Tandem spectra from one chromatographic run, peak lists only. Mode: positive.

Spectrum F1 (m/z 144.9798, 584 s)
{"mass": [121.930, 121.967, 122.970, 123.967, 131.963, 144.982], "I": [24, 999, 21, 50, 110, 176]}

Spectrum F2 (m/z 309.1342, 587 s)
{"mass": [90.975, 107.968, 123.117, 153.103, 163.070, 164.078, 172.977, 200.127, 208.996, 240.092, 241.083, 253.924, 270.281, 309.132], "I": [88, 57, 64, 85, 57, 70, 162, 54, 75, 57, 72, 77, 95, 999]}

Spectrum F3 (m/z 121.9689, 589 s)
{"mass": [112.574, 121.966], "I": [34, 999]}

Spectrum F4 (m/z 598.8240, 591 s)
{"mass": [90.975, 158.960, 207.060, 218.910, 226.950, 256.913, 294.946, 362.023, 362.924, 363.919, 392.894, 430.916, 537.036, 596.585], "I": [360, 112, 95, 74, 999, 72, 129, 79, 346, 67, 69, 124, 83, 91]}

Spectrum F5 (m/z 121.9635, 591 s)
{"mass": [121.076, 121.966, 122.093], "I": [50, 999, 237]}

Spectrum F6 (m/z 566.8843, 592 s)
{"mass": [90.977, 158.965, 184.890, 200.952, 206.900, 226.951, 264.269, 282.276, 284.823, 309.171, 319.225, 362.927, 430.919, 565.059], "I": [147, 760, 140, 143, 157, 999, 484, 225, 239, 116, 147, 518, 297, 126]}

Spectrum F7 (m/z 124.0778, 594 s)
{"mass": [83.062, 84.045, 118.973], "I": [960, 999, 884]}

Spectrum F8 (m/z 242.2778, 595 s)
{"mass": [85.103, 89.060, 90.973, 107.965, 173.844, 175.030], "I": [303, 273, 560, 999, 288, 363]}

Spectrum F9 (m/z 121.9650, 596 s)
{"mass": [120.968, 121.966, 122.069, 122.095, 122.134], "I": [48, 999, 59, 127, 42]}

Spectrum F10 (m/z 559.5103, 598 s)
{"mass": [90.977, 148.010, 158.942, 158.965, 176.978, 184.889, 191.895, 216.928, 226.946, 352.889, 354.896, 422.891, 555.874, 557.265], "I": [999, 213, 229, 598, 213, 401, 213, 385, 442, 311, 287, 418, 229, 311]}

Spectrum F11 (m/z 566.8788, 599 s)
{"mass": [90.964, 90.980, 158.964, 163.037, 200.969, 226.952, 253.955, 257.077, 274.966, 282.276, 285.250, 294.941, 362.929, 430.907], "I": [65, 137, 225, 92, 72, 999, 78, 68, 84, 76, 74, 137, 233, 258]}

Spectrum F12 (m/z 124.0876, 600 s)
{"mass": [83.059, 84.046, 124.087], "I": [25, 19, 999]}

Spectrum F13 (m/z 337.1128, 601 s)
{"mass": [80.946, 90.978, 123.117, 193.091, 194.016, 201.012, 203.005, 255.267, 268.995, 270.084, 270.974, 317.214, 335.155, 335.216], "I": [452, 595, 571, 999, 500, 714, 571, 999, 642, 571, 500, 500, 523, 737]}

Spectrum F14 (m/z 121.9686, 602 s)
{"mass": [83.056, 121.965], "I": [95, 999]}

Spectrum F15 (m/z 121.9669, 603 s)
{"mass": [94.900, 110.944, 121.967], "I": [42, 54, 999]}

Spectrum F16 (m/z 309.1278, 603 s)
{"mass": [82.947, 90.976, 107.966, 125.064, 172.981, 184.891, 184.978, 213.123, 242.931, 263.119, 270.278, 273.226, 307.223, 309.130], "I": [51, 36, 42, 44, 63, 44, 36, 51, 109, 51, 55, 42, 65, 999]}

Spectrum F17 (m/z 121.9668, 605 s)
{"mass": [121.076, 121.944, 121.967, 122.072, 122.097], "I": [34, 70, 999, 24, 115]}

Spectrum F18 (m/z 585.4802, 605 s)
{"mass": [226.947, 299.313, 303.245, 316.996, 352.898, 387.981, 400.271, 403.145, 494.897, 559.360, 582.379, 582.880, 583.310, 585.487], "I": [226, 289, 343, 234, 429, 320, 258, 234, 273, 375, 539, 437, 281, 999]}

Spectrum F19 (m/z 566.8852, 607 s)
{"mass": [82.991, 90.977, 158.965, 175.149, 226.952, 227.876, 282.280, 294.945, 300.291, 350.797, 362.921, 362.942, 363.932, 430.914], "I": [79, 126, 228, 64, 999, 58, 81, 68, 62, 62, 114, 143, 110, 261]}

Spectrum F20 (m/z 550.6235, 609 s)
{"mass": [80.948, 90.976, 184.887, 193.174, 226.945, 243.941, 298.350, 299.346, 323.262, 345.241, 432.989, 433.015, 487.006, 550.628], "I": [16, 32, 20, 16, 31, 18, 53, 21, 21, 26, 18, 17, 17, 999]}

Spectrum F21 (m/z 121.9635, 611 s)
{"mass": [121.938, 121.966, 122.098], "I": [78, 999, 147]}

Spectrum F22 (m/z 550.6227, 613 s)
{"mass": [85.099, 133.973, 135.004, 140.981, 214.135, 226.953, 298.344, 312.987, 323.918, 345.188, 347.003, 387.958, 399.233, 550.629], "I": [19, 17, 19, 21, 17, 21, 125, 18, 20, 20, 24, 15, 15, 999]}

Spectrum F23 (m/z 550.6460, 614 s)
{"mass": [90.978, 107.961, 156.022, 161.055, 216.925, 226.955, 243.904, 275.935, 298.352, 299.349, 368.864, 481.199, 483.024, 486.974], "I": [749, 416, 458, 472, 458, 999, 416, 430, 944, 541, 486, 430, 610, 486]}

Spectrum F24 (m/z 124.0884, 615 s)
{"mass": [83.060, 84.064, 98.088, 107.065, 124.088], "I": [13, 7, 7, 7, 999]}

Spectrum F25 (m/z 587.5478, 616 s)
{"mass": [90.972, 91.978, 158.965, 216.930, 226.946, 308.066, 313.025, 346.962, 352.903, 372.971, 420.876, 453.274, 585.484, 587.551], "I": [93, 96, 123, 155, 240, 175, 164, 96, 178, 105, 114, 126, 164, 999]}

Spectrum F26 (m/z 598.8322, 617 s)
{"mass": [90.976, 158.965, 200.954, 226.952, 294.935, 311.299, 333.203, 362.919, 369.923, 371.934, 392.101, 460.874, 516.003, 532.204], "I": [315, 305, 48, 999, 119, 55, 46, 408, 55, 48, 50, 53, 52, 59]}

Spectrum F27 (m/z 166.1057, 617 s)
{"mass": [107.063, 119.971, 124.050, 124.087, 125.075, 149.045, 158.937], "I": [72, 64, 89, 999, 97, 97, 119]}

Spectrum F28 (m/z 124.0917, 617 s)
{"mass": [83.058, 105.952, 106.065], "I": [999, 453, 375]}

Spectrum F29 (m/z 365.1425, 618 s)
{"mass": [90.976, 158.965, 162.996, 172.962, 197.966, 226.953, 228.957, 243.101, 251.165, 294.973, 299.123, 305.103, 310.306, 365.140], "I": [999, 537, 65, 75, 68, 882, 238, 86, 49, 49, 49, 70, 61, 614]}

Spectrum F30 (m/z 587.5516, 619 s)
{"mass": [95.086, 123.083, 132.987, 148.984, 188.030, 216.923, 226.954, 294.929, 311.953, 451.011, 457.802, 495.923, 585.532, 587.551], "I": [98, 111, 172, 111, 91, 145, 192, 95, 122, 159, 101, 108, 128, 999]}

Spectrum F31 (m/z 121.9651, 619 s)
{"mass": [82.066, 83.060, 121.968], "I": [167, 94, 999]}

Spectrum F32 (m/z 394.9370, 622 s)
{"mass": [90.976, 104.008, 158.963, 176.972, 189.986, 190.014, 211.130, 216.921, 226.896, 226.954, 306.169, 350.971, 354.970, 379.310], "I": [999, 103, 637, 70, 54, 113, 62, 57, 54, 645, 51, 95, 54, 57]}

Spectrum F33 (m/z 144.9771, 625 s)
{"mass": [103.954, 121.940, 121.966, 122.968, 123.965, 131.961], "I": [21, 21, 999, 23, 68, 107]}

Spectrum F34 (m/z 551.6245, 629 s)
{"mass": [90.977, 162.021, 177.053, 207.049, 232.831, 235.213, 283.209, 296.314, 297.214, 298.345, 299.350, 299.916, 439.236, 551.633], "I": [88, 52, 88, 49, 45, 45, 45, 45, 53, 338, 94, 73, 49, 999]}

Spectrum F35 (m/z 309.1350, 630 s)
{"mass": [123.083, 172.978, 175.954, 240.818, 240.973, 241.035, 241.105, 243.103, 249.113, 252.962, 283.876, 307.080, 307.165, 309.132], "I": [98, 186, 71, 128, 78, 78, 84, 132, 64, 64, 98, 98, 74, 999]}

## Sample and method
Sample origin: Homo sapiens
Acquired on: impact
Material: feces
Method: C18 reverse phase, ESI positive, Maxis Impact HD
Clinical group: healthy
Time: day 0
Extract: ethanol-water (9:1)
Project: Malawi Legume Study
Keywords: Stool, metabolomics
MassIVE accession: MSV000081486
